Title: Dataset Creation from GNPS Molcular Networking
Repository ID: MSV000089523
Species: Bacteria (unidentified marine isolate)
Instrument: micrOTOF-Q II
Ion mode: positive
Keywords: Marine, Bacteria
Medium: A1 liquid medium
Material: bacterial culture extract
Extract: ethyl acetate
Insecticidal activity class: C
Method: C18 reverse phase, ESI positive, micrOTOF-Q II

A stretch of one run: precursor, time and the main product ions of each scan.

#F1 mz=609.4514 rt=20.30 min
DOMINANT, above 40% of base peak:
131.090 133.093 265.255 309.266 415.287 607.285
INTERMEDIATE, 10-40%:
89.061 109.058 117.081 119.083 121.060 137.065 137.127 154.081 260.213 271.066 292.262 306.111 313.138 331.264 343.163 355.207 397.241 398.331 399.274 428.322 446.332 449.136 490.140 494.322 507.272 516.229 576.308 588.339 590.380 592.444

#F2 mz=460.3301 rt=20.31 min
DOMINANT, above 40% of base peak:
460.327
MINOR, below 10%:
91.054 93.072 94.039 95.041 121.097 124.123 150.086 151.821 164.103 272.117 272.212 273.235 274.053 285.105 294.079 305.136 323.277 324.146 324.231 326.102 328.141 353.251 361.272 391.288 395.325 398.343 404.223 416.326 427.167 427.303 441.297 442.220 443.245 444.289 458.365

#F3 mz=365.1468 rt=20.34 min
DOMINANT, above 40% of base peak:
365.148
INTERMEDIATE, 10-40%:
350.124
MINOR, below 10%:
91.050 104.047 105.052 110.107 116.044 117.057 118.057 121.062 129.051 133.056 146.056 148.080 149.078 161.078 183.801 217.093 257.096 258.080 263.101 287.212 288.172 291.091 293.106 300.987 304.178 329.201 335.107 337.154 339.260 347.228 348.194 349.115 351.123 363.248

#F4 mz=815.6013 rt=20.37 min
DOMINANT, above 40% of base peak:
369.277 370.283 387.288 388.292
INTERMEDIATE, 10-40%:
371.280 389.297 405.299 406.301
MINOR, below 10%:
319.243 337.248 338.252 357.277 423.309 424.324 815.599

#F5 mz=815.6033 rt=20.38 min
DOMINANT, above 40% of base peak:
369.278 370.282 387.289 388.291
INTERMEDIATE, 10-40%:
405.298 406.298
MINOR, below 10%:
337.253 338.254 371.277 389.300 423.312 424.327

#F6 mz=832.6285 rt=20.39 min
DOMINANT, above 40% of base peak:
369.279 370.282 387.291 440.336 441.339
INTERMEDIATE, 10-40%:
388.290 405.299 406.301 423.309 424.314 442.341
MINOR, below 10%:
319.245 337.253 338.254 371.282 389.298 815.604 816.616 817.610

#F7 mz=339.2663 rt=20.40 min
DOMINANT, above 40% of base peak:
321.265 339.266
INTERMEDIATE, 10-40%:
107.084 111.080 322.260
MINOR, below 10%:
95.074 99.048 105.076 117.061 121.108 122.091 123.114 134.068 136.093 142.076 144.050 145.118 257.191 261.075 265.201 267.117 267.213 277.122 278.205 280.260 281.216 293.198 295.220 296.314 303.302 305.222 309.129 311.273 321.926 323.292 337.248

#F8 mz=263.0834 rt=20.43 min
DOMINANT, above 40% of base peak:
140.045 263.080
INTERMEDIATE, 10-40%:
91.050 116.985 123.119 185.078
MINOR, below 10%:
141.052 143.852 166.058 167.076 220.216

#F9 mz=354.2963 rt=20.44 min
DOMINANT, above 40% of base peak:
105.069 107.085 339.262
INTERMEDIATE, 10-40%:
91.051 93.067 95.082 109.097 117.068 119.085 121.095 132.100 133.099 135.115 261.191 275.203 297.246 301.216 321.258 354.291
MINOR, below 10%:
86.091 97.061 101.059 123.079 131.083 145.097 147.115 149.127 159.120 296.278 303.220 308.268 309.280 315.238 337.245 338.243

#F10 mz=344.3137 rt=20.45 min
DOMINANT, above 40% of base peak:
283.264 344.317
INTERMEDIATE, 10-40%:
106.079 117.078 123.116 284.261 297.295 298.180 326.086
MINOR, below 10%:
100.081 107.068 110.103 148.098 260.247 266.040 267.076 275.172 278.052 282.850 285.016 285.087 293.220 298.983 301.216 309.917 310.207 327.183 328.113 341.282 342.153 342.323

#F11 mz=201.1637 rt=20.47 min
DOMINANT, above 40% of base peak:
130.063
INTERMEDIATE, 10-40%:
45.946 103.047 107.076 115.059 117.065 129.058 129.948 144.139 146.056 156.047 164.045 174.095
MINOR, below 10%:
120.152 128.941 139.945

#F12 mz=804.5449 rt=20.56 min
DOMINANT, above 40% of base peak:
413.265 414.268
INTERMEDIATE, 10-40%:
415.271
MINOR, below 10%:
416.274

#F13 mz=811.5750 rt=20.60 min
DOMINANT, above 40% of base peak:
385.274 386.276
INTERMEDIATE, 10-40%:
403.286 404.290
MINOR, below 10%:
335.234 353.248 354.249 367.260 368.261 387.284 421.300 422.303

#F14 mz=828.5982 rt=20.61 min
DOMINANT, above 40% of base peak:
385.273 438.321 439.323
INTERMEDIATE, 10-40%:
386.276 440.324
MINOR, below 10%:
335.233 353.247 354.252 367.267 368.268 387.278

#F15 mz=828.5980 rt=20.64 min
DOMINANT, above 40% of base peak:
385.273 386.278 438.321 439.324
INTERMEDIATE, 10-40%:
440.326
MINOR, below 10%:
335.237 336.242 353.246 354.250 367.263 368.269 387.279 443.274

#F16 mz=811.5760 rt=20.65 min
DOMINANT, above 40% of base peak:
385.274 386.277
INTERMEDIATE, 10-40%:
403.284 404.287
MINOR, below 10%:
335.235 353.246 354.251 355.263 367.264 368.268 387.284 421.295 422.303

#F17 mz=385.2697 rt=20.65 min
DOMINANT, above 40% of base peak:
385.275
INTERMEDIATE, 10-40%:
119.081 335.237 353.254 367.256
MINOR, below 10%:
95.079 97.098 103.049 105.069 107.085 108.054 112.069 115.054 117.071 122.095 173.142 257.185 263.173 265.186 273.184 273.280 277.194 281.175 282.160 283.188 285.168 311.213 316.231 317.215 318.227 336.244 354.250 368.269 369.253 370.186 383.330

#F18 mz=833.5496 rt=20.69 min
DOMINANT, above 40% of base peak:
443.277 444.282
INTERMEDIATE, 10-40%:
445.276
MINOR, below 10%:
413.261 414.270

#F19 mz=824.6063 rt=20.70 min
DOMINANT, above 40% of base peak:
385.274 438.324
INTERMEDIATE, 10-40%:
416.315 417.324 434.325
MINOR, below 10%:
323.277 335.239 353.245 355.269 367.269 383.323 408.307 420.312 435.320 439.329

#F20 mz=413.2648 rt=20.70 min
DOMINANT, above 40% of base peak:
355.258 373.276
INTERMEDIATE, 10-40%:
105.064 107.083 337.250 356.271 358.284 379.308 395.290
MINOR, below 10%:
98.103 109.092 119.082 123.102 133.099 160.124 174.137 259.160 261.189 273.228 277.011 287.114 298.052 309.202 315.226 319.235 336.233 338.252 340.328 358.020 359.265 366.083 374.263 397.332 409.695 411.158 411.282

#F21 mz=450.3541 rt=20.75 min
DOMINANT, above 40% of base peak:
379.296 397.312 416.315
INTERMEDIATE, 10-40%:
93.070 95.078 105.069 107.082 109.104 269.194 297.228 337.258 355.261 356.264 363.301 372.071 380.295 381.309 385.265 395.294 398.306 415.307 417.332 418.340
MINOR, below 10%:
103.056 113.005 145.092 267.184 289.201 290.122 309.229 317.208 327.266 373.265 399.308 413.311 448.353

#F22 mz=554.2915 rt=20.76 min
DOMINANT, above 40% of base peak:
554.293
INTERMEDIATE, 10-40%:
327.209 552.352
MINOR, below 10%:
95.089 114.098 117.085 122.063 144.043 257.216 281.206 283.172 284.939 309.077 309.184 324.176 331.227 335.092 338.161 339.290 340.108 369.042 381.283 385.265 413.290 415.284 416.312 453.296 456.279 466.421 482.726 485.237 500.347 521.398 534.278 536.328 551.336

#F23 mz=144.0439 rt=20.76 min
DOMINANT, above 40% of base peak:
113.030
INTERMEDIATE, 10-40%:
81.052 84.040 112.038 126.032
MINOR, below 10%:
50.069

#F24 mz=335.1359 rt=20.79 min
DOMINANT, above 40% of base peak:
91.055 100.072 105.047 116.044 118.063 299.243 319.261 320.116 321.119 333.336
INTERMEDIATE, 10-40%:
92.050 95.080 106.104 115.053 117.053 120.082 121.064 128.047 130.041 133.049 136.107 147.060 148.068 172.942 188.105 251.060 260.095 260.229 272.867 274.142 275.228 283.213 287.077 289.120 293.058 307.220

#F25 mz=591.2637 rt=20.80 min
DOMINANT, above 40% of base peak:
335.139 589.279 591.264
INTERMEDIATE, 10-40%:
91.058 95.083 99.048 105.075 109.100 118.059 130.100 131.064 133.088 147.104 187.088 264.136 273.125 279.143 303.188 305.127 309.280 319.103 320.271 336.144 350.163 352.271 380.325 381.052 381.171 410.295 414.264 415.123 429.279 555.100 557.356 573.261 575.280

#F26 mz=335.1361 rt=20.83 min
DOMINANT, above 40% of base peak:
333.333 335.139
INTERMEDIATE, 10-40%:
118.065 121.061 320.119
MINOR, below 10%:
91.052 104.052 115.052 117.054 119.066 123.113 133.046 142.064 275.111 307.148 321.115 332.324

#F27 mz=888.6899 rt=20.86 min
DOMINANT, above 40% of base peak:
397.304 398.314 438.348 468.365 471.281 515.262
INTERMEDIATE, 10-40%:
108.090 146.099 191.964 307.276 310.270 313.205 368.311 369.302 387.322 395.196 397.460 407.173 411.303 413.256 415.318 416.320 417.228 421.258 436.297 443.269 450.133 456.306 469.313 472.281 473.314 475.119 476.197 495.328 513.327 703.580

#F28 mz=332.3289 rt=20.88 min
DOMINANT, above 40% of base peak:
332.331
INTERMEDIATE, 10-40%:
91.050
MINOR, below 10%:
92.054 105.034

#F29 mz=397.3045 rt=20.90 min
DOMINANT, above 40% of base peak:
381.245 397.303
INTERMEDIATE, 10-40%:
91.051 95.045 100.073 105.067 107.082 109.094 117.069 261.123 265.201 273.218 274.094 278.222 285.184 287.193 291.205 295.265 301.213 325.263 336.288 337.112 343.255 344.264 357.107 357.313 360.233 365.148 366.137 379.307 380.325 381.015 382.244 394.089 395.189 395.307

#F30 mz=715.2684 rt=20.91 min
DOMINANT, above 40% of base peak:
365.152 715.278
INTERMEDIATE, 10-40%:
295.226 313.266 335.129 350.117 351.140 352.275 366.147 413.258 415.264 469.290 475.148
MINOR, below 10%:
135.042 174.053 285.116 292.076 299.253 309.180 314.256 331.262 333.119 352.149 361.277 366.275 367.099 367.278 371.204 433.130 467.221 476.176 575.510 679.492 697.251 712.484 713.239

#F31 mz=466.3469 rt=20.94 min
DOMINANT, above 40% of base peak:
411.289 413.304
INTERMEDIATE, 10-40%:
393.286 395.293 397.312 412.289 414.310 466.352
MINOR, below 10%:
105.072 107.083 377.280 396.297 415.313

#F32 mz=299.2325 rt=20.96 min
DOMINANT, above 40% of base peak:
105.067 119.079 258.086
INTERMEDIATE, 10-40%:
91.055 91.969 96.038 97.067 106.082 109.100 112.060 220.166 250.083 259.099 265.128 269.180 281.224 283.273 289.701 297.194
MINOR, below 10%:
281.084 288.790

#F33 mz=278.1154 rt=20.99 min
DOMINANT, above 40% of base peak:
105.068 278.112
INTERMEDIATE, 10-40%:
82.881 102.062 103.051 104.049 116.077 120.082 129.056 130.077 131.080 133.099 146.060 147.066 151.000 262.124 276.174
MINOR, below 10%:
126.052 173.963 175.941 261.176 276.105

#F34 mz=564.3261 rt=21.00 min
DOMINANT, above 40% of base peak:
335.232 353.241 528.311
INTERMEDIATE, 10-40%:
95.082 119.083 130.092 133.106 146.079 159.062 174.051 291.206 293.204 295.978 296.861 311.191 312.072 316.196 317.227 335.342 336.247 344.206 351.250 354.272 357.099 357.281 360.130 364.135 367.229 368.209 378.280 446.328 501.341 510.311 529.335 547.348 562.325

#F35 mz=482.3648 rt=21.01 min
DOMINANT, above 40% of base peak:
157.119 409.305 410.317 427.313 465.337
INTERMEDIATE, 10-40%:
97.059 99.078 100.078 109.100 111.048 115.082 117.085 273.204 275.205 279.132 281.280 309.220 337.084 383.298 395.286 411.323 414.360 427.476 428.335 429.353 431.226 466.347 467.351
MINOR, below 10%:
91.047 119.010 120.052 193.130 296.110 317.112 369.282 415.260

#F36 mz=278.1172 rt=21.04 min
DOMINANT, above 40% of base peak:
278.115
INTERMEDIATE, 10-40%:
103.052 105.070 130.062 146.058
MINOR, below 10%:
91.050 99.028 102.957 103.874 103.972 104.054 106.072 109.906 117.054 118.064 120.036 123.081 127.974 128.045 129.054 130.966 133.049 134.908 144.041 147.052 149.013 174.054 176.131 192.094 262.118

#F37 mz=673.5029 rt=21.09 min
DOMINANT, above 40% of base peak:
673.508
MINOR, below 10%:
100.071 109.099 110.082 118.085 135.109 154.085 270.277 279.167 299.106 318.128 319.199 331.397 335.149 338.142 348.140 357.201 361.139 367.917 372.261 387.126 400.147 411.334 412.339 428.181 441.196 446.191 484.211 485.224 525.134 533.132 602.277 629.436 657.477 658.505 671.366

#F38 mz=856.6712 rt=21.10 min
DOMINANT, above 40% of base peak:
367.301 385.309 437.339 438.351 441.293
INTERMEDIATE, 10-40%:
83.081 158.098 257.109 265.113 271.199 273.220 313.249 349.296 368.288 383.303 384.301 403.310 421.319 422.330 423.306 425.240 436.067 436.336 439.370 442.316 458.281 467.376 495.292 515.233 599.330 822.652 841.658
MINOR, below 10%:
113.091 287.209 416.231 677.458

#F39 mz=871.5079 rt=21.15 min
DOMINANT, above 40% of base peak:
367.298 385.309 438.355 857.683
INTERMEDIATE, 10-40%:
349.285 365.324 368.300 383.319 384.327 386.313 403.315 417.337 421.322 436.328 437.326 439.358 454.379 858.677
MINOR, below 10%:
113.093 283.220 295.234 350.283 363.300 366.317 381.325 401.351 452.360 453.280 453.373 838.682 839.665

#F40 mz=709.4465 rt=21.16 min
DOMINANT, above 40% of base peak:
365.332 383.329 384.333 403.312 438.363 707.464 709.451
INTERMEDIATE, 10-40%:
107.088 109.103 113.121 115.072 117.088 126.107 130.057 147.068 270.084 275.194 276.147 288.108 302.135 309.120 323.250 339.704 345.142 366.324 369.248 385.349 387.766 415.180 420.186 503.277 526.523 529.404 573.283 675.402 686.309
